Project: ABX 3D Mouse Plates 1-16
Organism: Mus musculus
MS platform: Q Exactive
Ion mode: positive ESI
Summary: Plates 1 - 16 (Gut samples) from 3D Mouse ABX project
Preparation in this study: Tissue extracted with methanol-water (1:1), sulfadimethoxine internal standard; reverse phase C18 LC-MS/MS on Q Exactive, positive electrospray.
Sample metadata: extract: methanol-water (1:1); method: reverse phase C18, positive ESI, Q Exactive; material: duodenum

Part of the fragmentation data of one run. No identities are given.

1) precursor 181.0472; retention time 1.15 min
    Mz 68.896 Int 3.1
    Mz 120.081 Int 100.0
    Mz 121.084 Int 19.0
    Mz 174.985 Int 3.4
    Mz 176.980 Int 3.9

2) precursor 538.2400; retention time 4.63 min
    Mz 63.022 Int 3.5
    Mz 138.065 Int 3.9
    Mz 148.004 Int 100.0
    Mz 248.104 Int 4.7
    Mz 326.076 Int 4.4
    Mz 395.255 Int 8.1
    Mz 413.266 Int 8.9
    Mz 484.250 Int 18.4
    Mz 502.244 Int 8.3
    Mz 520.241 Int 5.1

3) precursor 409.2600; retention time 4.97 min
    Mz 127.107 Int 4.2
    Mz 188.138 Int 4.4
    Mz 252.731 Int 5.0
    Mz 283.914 Int 5.4
    Mz 409.256 Int 100.0

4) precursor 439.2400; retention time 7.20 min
    Mz 56.965 Int 2.3
    Mz 319.195 Int 100.0
    Mz 320.199 Int 8.7
    Mz 337.205 Int 88.6
    Mz 338.208 Int 11.4
    Mz 360.221 Int 3.0
    Mz 393.231 Int 7.5

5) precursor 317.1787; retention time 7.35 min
    Mz 50.081 Int 1.6
    Mz 56.965 Int 3.6
    Mz 67.060 Int 2.0
    Mz 91.054 Int 2.6
    Mz 93.070 Int 2.5
    Mz 95.086 Int 4.4
    Mz 105.070 Int 4.5
    Mz 107.947 Int 1.9
    Mz 119.086 Int 3.5
    Mz 131.086 Int 4.5
    Mz 145.101 Int 4.0
    Mz 149.096 Int 2.3
    Mz 175.149 Int 2.8
    Mz 201.127 Int 2.8
    Mz 215.146 Int 2.0
    Mz 222.770 Int 2.2
    Mz 223.799 Int 2.3
    Mz 243.210 Int 3.1
    Mz 267.212 Int 2.6
    Mz 280.063 Int 2.5
    Mz 285.222 Int 4.3
    Mz 317.178 Int 100.0

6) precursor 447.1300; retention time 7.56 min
    Mz 66.954 Int 4.7
    Mz 90.977 Int 100.0
    Mz 98.984 Int 11.1
    Mz 108.003 Int 5.5
    Mz 151.128 Int 4.6
    Mz 155.010 Int 36.0
    Mz 183.041 Int 37.5
    Mz 260.170 Int 5.2
    Mz 299.197 Int 11.7

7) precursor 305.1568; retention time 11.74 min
    Mz 80.050 Int 3.9
    Mz 88.006 Int 3.0
    Mz 90.977 Int 24.1
    Mz 106.046 Int 3.3
    Mz 169.986 Int 3.8
    Mz 305.157 Int 100.0

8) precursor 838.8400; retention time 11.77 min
    Mz 90.977 Int 42.0
    Mz 158.964 Int 64.3
    Mz 226.833 Int 2.0
    Mz 226.952 Int 100.0
    Mz 294.941 Int 2.7
    Mz 362.926 Int 17.7
    Mz 430.914 Int 9.8

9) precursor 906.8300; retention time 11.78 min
    Mz 90.977 Int 44.3
    Mz 158.964 Int 53.0
    Mz 226.952 Int 100.0
    Mz 227.955 Int 2.4
    Mz 294.939 Int 2.0
    Mz 362.926 Int 15.9
    Mz 430.914 Int 9.0

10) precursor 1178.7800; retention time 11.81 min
    Mz 90.977 Int 32.4
    Mz 158.964 Int 45.3
    Mz 181.827 Int 2.2
    Mz 193.211 Int 2.2
    Mz 226.952 Int 100.0
    Mz 230.898 Int 2.1
    Mz 362.929 Int 5.0
    Mz 430.916 Int 9.9
    Mz 578.350 Int 2.5
    Mz 902.676 Int 2.6

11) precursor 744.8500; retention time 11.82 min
    Mz 56.978 Int 3.7
    Mz 64.978 Int 60.3
    Mz 67.023 Int 3.9
    Mz 90.977 Int 7.0
    Mz 157.206 Int 4.0
    Mz 200.952 Int 100.0
    Mz 226.951 Int 5.1
    Mz 336.927 Int 24.5
